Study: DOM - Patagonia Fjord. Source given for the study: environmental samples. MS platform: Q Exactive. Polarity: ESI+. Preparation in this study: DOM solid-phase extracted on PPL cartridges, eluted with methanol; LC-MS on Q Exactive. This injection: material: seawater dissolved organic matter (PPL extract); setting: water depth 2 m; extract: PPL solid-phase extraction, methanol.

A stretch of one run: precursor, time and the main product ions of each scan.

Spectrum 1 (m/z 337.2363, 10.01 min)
337.235 / 100.0
319.227 / 6.8
173.133 / 8.6
151.112 / 7.7
145.101 / 6.6
133.101 / 10.8
123.081 / 12.9
121.101 / 13.9
119.086 / 9.2
111.080 / 8.0
109.101 / 9.7
109.065 / 9.2
107.086 / 9.1
99.044 / 9.1
95.086 / 11.2
93.070 / 9.9
85.065 / 7.8
81.070 / 6.9

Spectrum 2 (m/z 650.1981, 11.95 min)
499.095 / 11.8
467.122 / 13.0
425.076 / 84.3
393.104 / 36.8
351.057 / 100.0
223.064 / 4.3
217.071 / 13.9

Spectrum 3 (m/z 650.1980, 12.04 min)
573.113 / 100.0
425.076 / 7.7
351.057 / 41.8
217.071 / 43.2
161.063 / 46.4
143.052 / 15.6

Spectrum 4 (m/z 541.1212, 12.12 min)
541.120 / 100.0
536.752 / 4.0
417.761 / 4.0
409.139 / 3.9
375.029 / 3.9
333.685 / 3.8
303.057 / 7.2
302.060 / 13.4
301.060 / 6.0
284.295 / 5.4
229.132 / 3.7
169.053 / 4.0
121.101 / 4.3
119.860 / 3.4
91.057 / 3.9
90.055 / 4.9

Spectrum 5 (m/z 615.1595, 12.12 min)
573.116 / 7.6
425.077 / 37.8
360.068 / 7.2
359.069 / 8.7
358.069 / 9.9
357.069 / 7.5
351.057 / 67.7
302.059 / 4.2
288.006 / 7.3
241.093 / 6.2
239.095 / 4.7
217.071 / 100.0
161.063 / 28.2
143.052 / 10.1
91.057 / 17.0

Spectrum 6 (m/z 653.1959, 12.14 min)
618.160 / 90.0
576.112 / 100.0
575.111 / 9.6
428.076 / 21.4
427.073 / 16.2
426.076 / 10.8
394.106 / 4.6
354.056 / 31.1
353.055 / 35.5
352.058 / 32.9
351.055 / 17.2
220.072 / 4.9
219.068 / 20.8
218.073 / 28.7
217.071 / 58.0
162.064 / 6.8
161.063 / 26.6
143.052 / 6.5

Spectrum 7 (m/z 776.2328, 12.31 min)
445.117 / 7.4
429.088 / 24.1
373.080 / 9.5
371.102 / 27.3
359.029 / 58.8
355.070 / 96.7
342.998 / 6.3
303.021 / 8.3
299.096 / 6.9
299.062 / 100.0
285.010 / 81.6
281.051 / 10.9
268.979 / 10.9
225.043 / 27.9
223.064 / 28.6
167.056 / 24.5
149.045 / 14.5
91.057 / 75.3

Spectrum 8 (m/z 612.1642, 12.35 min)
355.070 / 31.0
299.062 / 100.0
297.083 / 13.1
285.010 / 9.8
283.031 / 6.3
281.051 / 11.2
225.043 / 20.2
223.064 / 20.4
91.057 / 6.3

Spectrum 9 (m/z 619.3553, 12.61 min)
619.353 / 67.4
539.429 / 100.0
313.198 / 11.3

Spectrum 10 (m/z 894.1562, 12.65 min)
563.075 / 14.6
475.003 / 25.9
460.953 / 18.8
415.037 / 48.7
359.029 / 41.4
357.050 / 22.5
355.070 / 19.0
344.977 / 36.4
299.062 / 100.0
285.010 / 20.7
281.052 / 12.0
239.095 / 28.2
227.022 / 13.5
225.043 / 43.8
223.064 / 45.7
167.056 / 76.4
149.045 / 36.0
91.057 / 83.5

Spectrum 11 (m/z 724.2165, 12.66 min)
541.140 / 4.4
499.095 / 69.7
467.122 / 36.9
425.076 / 100.0
415.037 / 4.4
393.104 / 28.1
351.057 / 71.9
299.064 / 8.1
225.043 / 7.3
217.071 / 28.2
189.005 / 8.0
187.008 / 6.0
161.064 / 5.3
160.974 / 11.8
117.091 / 8.3
91.057 / 6.3

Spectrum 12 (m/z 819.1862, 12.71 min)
722.505 / 29.4
569.120 / 17.8
477.998 / 16.7
462.952 / 18.1
418.997 / 17.2
418.035 / 16.2
415.040 / 19.7
360.030 / 24.6
355.072 / 19.9
346.975 / 16.7
301.060 / 16.3
300.063 / 25.2
299.061 / 30.6
240.096 / 17.4
239.095 / 29.3
168.056 / 16.5
167.056 / 86.4
91.057 / 100.0

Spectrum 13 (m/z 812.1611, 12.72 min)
547.134 / 7.1
489.055 / 34.4
418.995 / 100.0
415.037 / 8.6
402.963 / 6.8
400.985 / 12.6
344.976 / 7.3
203.003 / 5.3
167.056 / 13.8
149.045 / 4.7
91.058 / 23.3

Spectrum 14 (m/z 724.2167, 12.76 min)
647.132 / 46.1
499.094 / 7.7
425.076 / 100.0
393.104 / 6.6
351.057 / 37.0
299.062 / 5.9
295.048 / 5.1
225.043 / 4.6
217.071 / 65.3
161.063 / 31.7
143.052 / 9.6
91.057 / 6.9

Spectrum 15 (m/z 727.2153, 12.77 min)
668.143 / 8.6
650.131 / 100.0
649.129 / 12.2
428.075 / 73.5
427.074 / 67.3
426.077 / 53.1
425.075 / 24.6
354.057 / 10.4
353.055 / 20.1
352.057 / 18.7
351.057 / 15.7
219.068 / 20.8
218.073 / 31.0
217.072 / 67.6
162.065 / 12.4
161.063 / 47.4
143.052 / 16.5
91.057 / 10.9

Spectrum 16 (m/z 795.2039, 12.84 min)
795.204 / 100.0
737.505 / 4.5
432.092 / 4.5
363.028 / 6.3
361.026 / 10.1
359.069 / 6.4
359.026 / 4.6
358.069 / 11.0
357.070 / 8.9
356.071 / 7.4
302.060 / 7.3
301.059 / 10.0
300.062 / 7.3
299.061 / 8.2
287.008 / 5.8
239.075 / 7.2
237.080 / 10.6
91.058 / 24.2

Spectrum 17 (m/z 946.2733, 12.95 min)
869.185 / 12.3
744.128 / 7.2
647.132 / 10.7
573.115 / 13.9
499.094 / 12.0
439.128 / 8.5
425.075 / 34.8
355.071 / 9.9
351.057 / 79.2
299.062 / 17.6
291.090 / 15.5
285.010 / 14.6
249.209 / 6.7
239.093 / 8.6
217.071 / 100.0
161.063 / 15.5
127.938 / 6.6
91.057 / 17.7

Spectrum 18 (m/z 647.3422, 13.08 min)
647.341 / 100.0
527.392 / 10.5
511.125 / 1.2
453.168 / 3.5
443.137 / 2.5
385.178 / 24.5
90.977 / 1.5
80.948 / 1.8

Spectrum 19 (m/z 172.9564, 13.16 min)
150.014 / 100.0
149.940 / 37.0
132.004 / 20.4
131.930 / 15.4
122.019 / 65.5
99.003 / 11.5
90.903 / 14.6

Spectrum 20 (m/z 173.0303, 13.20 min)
173.030 / 4.9
150.014 / 100.0
149.940 / 22.5
132.004 / 21.7
131.930 / 9.4
122.019 / 68.2
99.003 / 12.6
90.903 / 9.3

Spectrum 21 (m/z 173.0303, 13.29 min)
150.014 / 100.0
149.940 / 14.5
132.004 / 20.6
131.930 / 6.1
122.019 / 66.5
99.003 / 12.5
90.903 / 5.6

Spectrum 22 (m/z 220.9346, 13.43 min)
179.107 / 5.9
165.055 / 6.0
161.096 / 10.2
90.977 / 100.0

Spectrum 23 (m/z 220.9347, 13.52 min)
179.107 / 5.9
165.055 / 6.3
161.096 / 11.4
90.977 / 100.0

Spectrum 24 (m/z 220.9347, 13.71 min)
203.107 / 4.9
179.107 / 6.0
165.055 / 6.7
161.096 / 11.5
90.977 / 100.0

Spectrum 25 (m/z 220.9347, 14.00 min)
203.107 / 6.7
179.107 / 9.2
175.112 / 6.4
165.055 / 9.4
161.096 / 16.2
133.101 / 4.3
90.977 / 100.0

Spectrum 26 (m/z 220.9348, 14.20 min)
179.107 / 7.7
175.112 / 5.1
165.055 / 8.6
161.096 / 11.5
90.977 / 100.0

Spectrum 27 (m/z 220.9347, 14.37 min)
179.107 / 7.5
165.055 / 8.0
161.096 / 13.2
90.977 / 100.0

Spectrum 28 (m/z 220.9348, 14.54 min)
203.106 / 4.4
179.107 / 7.1
175.112 / 4.6
165.055 / 7.6
161.096 / 11.6
90.977 / 100.0

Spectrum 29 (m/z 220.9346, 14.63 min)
203.106 / 4.8
179.107 / 7.6
175.111 / 4.5
165.055 / 8.2
161.096 / 11.6
90.977 / 100.0

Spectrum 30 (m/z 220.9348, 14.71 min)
179.106 / 7.2
175.112 / 4.9
165.055 / 7.3
161.096 / 11.2
90.977 / 100.0

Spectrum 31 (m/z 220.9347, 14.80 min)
203.106 / 5.4
179.106 / 8.7
165.055 / 7.1
161.096 / 11.8
90.977 / 100.0

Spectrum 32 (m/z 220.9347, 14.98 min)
203.106 / 4.4
179.107 / 8.1
165.055 / 7.6
161.096 / 11.6
90.977 / 100.0
